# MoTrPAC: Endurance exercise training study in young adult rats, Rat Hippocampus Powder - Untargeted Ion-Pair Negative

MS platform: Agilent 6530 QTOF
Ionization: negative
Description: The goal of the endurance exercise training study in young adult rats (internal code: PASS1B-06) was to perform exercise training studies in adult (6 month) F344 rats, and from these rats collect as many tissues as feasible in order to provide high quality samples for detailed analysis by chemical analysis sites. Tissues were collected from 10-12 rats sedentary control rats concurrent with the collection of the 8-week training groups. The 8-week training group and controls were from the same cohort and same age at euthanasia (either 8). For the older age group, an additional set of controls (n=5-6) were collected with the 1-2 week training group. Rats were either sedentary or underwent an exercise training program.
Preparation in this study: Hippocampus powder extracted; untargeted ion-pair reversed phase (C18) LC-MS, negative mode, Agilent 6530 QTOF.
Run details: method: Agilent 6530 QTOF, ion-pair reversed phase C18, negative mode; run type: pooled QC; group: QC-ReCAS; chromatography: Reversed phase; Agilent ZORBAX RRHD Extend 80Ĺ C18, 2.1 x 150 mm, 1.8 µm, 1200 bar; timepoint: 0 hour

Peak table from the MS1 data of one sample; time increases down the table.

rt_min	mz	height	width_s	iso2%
2.36	359.151	1.1e3	6	-
2.36	759.349	9.6e2	7	-
2.36	625.132	9.4e2	19	-
2.36	643.176	9.4e2	8	-
2.36	561.169	8.8e2	6	-
2.36	512.082	8.1e2	15	-
2.38	212.091	2.4e3	9	-
2.38	594.231	2.2e3	9	-
2.38	589.320	2.1e3	6	-
2.38	442.262	1.9e3	7	-
2.38	595.340	1.9e3	5	-
2.38	541.130	1.8e3	13	-
2.38	705.136	1.8e3	18	-
2.38	665.305	1.6e3	7	-
2.38	549.218	1.6e3	9	-
2.38	611.179	1.5e3	15	-
2.38	617.113	1.5e3	11	-
2.38	141.017	1.5e3	20	-
2.38	770.187	1.4e3	8	-
2.38	130.088	1.4e3	7	-
2.38	599.143	1.4e3	9	-
2.38	700.225	1.3e3	9	-
2.38	478.142	1.2e3	10	-
2.38	852.193	1.2e3	12	-
2.38	693.181	1.2e3	16	-
2.38	763.144	1.2e3	10	-
2.38	753.327	1.2e3	6	-
2.38	688.185	1.1e3	6	-
2.38	847.283	1.1e3	4	-
2.38	689.293	1.1e3	7	-
2.38	582.176	1.1e3	5	-
2.38	535.107	1.1e3	5	-
2.38	543.128	1.0e3	11	-
2.38	124.008	1.0e3	18	-
2.38	565.142	9.1e2	9	-
2.38	402.159	8.8e2	7	-
2.38	594.127	8.8e2	5	-
2.38	800.219	8.8e2	8	-
2.38	631.220	8.5e2	9	-
2.38	218.111	8.4e2	5	-
2.38	624.241	7.9e2	7	-
2.38	604.068	7.0e2	6	-
2.39	512.227	2.4e3	11	-
2.39	600.249	2.3e3	10	-
2.39	441.153	2.0e3	10	-
2.39	374.157	1.9e3	10	-
2.39	430.225	1.8e3	6	-
2.39	682.254	1.7e3	8	-
2.39	671.324	1.7e3	6	-
2.39	524.265	1.5e3	8	-
2.39	530.198	1.4e3	6	-
2.39	365.169	1.3e3	10	-
2.39	765.276	1.3e3	6	-
2.39	858.214	1.2e3	8	-
2.39	583.300	1.1e3	5	-
2.39	570.141	1.1e3	5	-
2.39	576.159	1.1e3	8	-
2.39	747.308	1.1e3	9	-
2.39	470.056	1.1e3	18	-
2.39	829.311	8.2e2	4	-
2.39	799.091	8.2e2	11	-
2.39	517.038	8.0e2	10	-
2.39	696.274	8.0e2	4	-
2.39	773.297	7.2e2	5	-
2.39	735.081	7.1e2	10	-
2.39	811.161	6.8e2	11	-
2.39	380.176	6.7e2	6	-
2.39	881.097	6.3e2	12	-
2.41	623.133	2.2e3	13	-
2.41	787.134	1.3e3	12	-
2.41	758.239	1.2e3	7	-
2.41	769.165	1.1e3	15	-
2.41	472.127	1.0e3	8	-
2.41	625.205	1.0e3	7	-
2.41	653.078	9.8e2	11	-
2.41	465.145	9.5e2	10	-
2.41	730.019	7.5e2	8	-
2.41	788.151	7.3e2	8	-
2.41	697.010	7.2e2	16	-
2.43	487.131	1.9e3	9	-
2.43	687.163	1.3e3	19	-
2.43	576.106	1.2e3	4	-
2.43	459.125	1.0e3	12	-
2.43	572.098	1.0e3	8	-
2.43	558.078	8.1e2	9	-
2.43	792.053	7.9e2	20	-
2.44	610.071	1.3e3	21	-
2.44	781.118	1.2e3	17	-
2.44	630.040	9.2e2	22	-
2.44	658.110	8.7e2	7	-
2.44	708.045	8.4e2	8	-
2.44	622.108	7.9e2	13	-
2.44	574.947	7.6e2	6	-
2.44	464.038	7.3e2	13	-
2.44	423.033	6.6e2	6	-
2.46	634.061	1.6e3	13	-
2.46	616.091	1.2e3	28	-
2.46	528.070	1.2e3	27	-
2.46	554.126	1.1e3	13	-
2.46	641.123	9.8e2	6	-
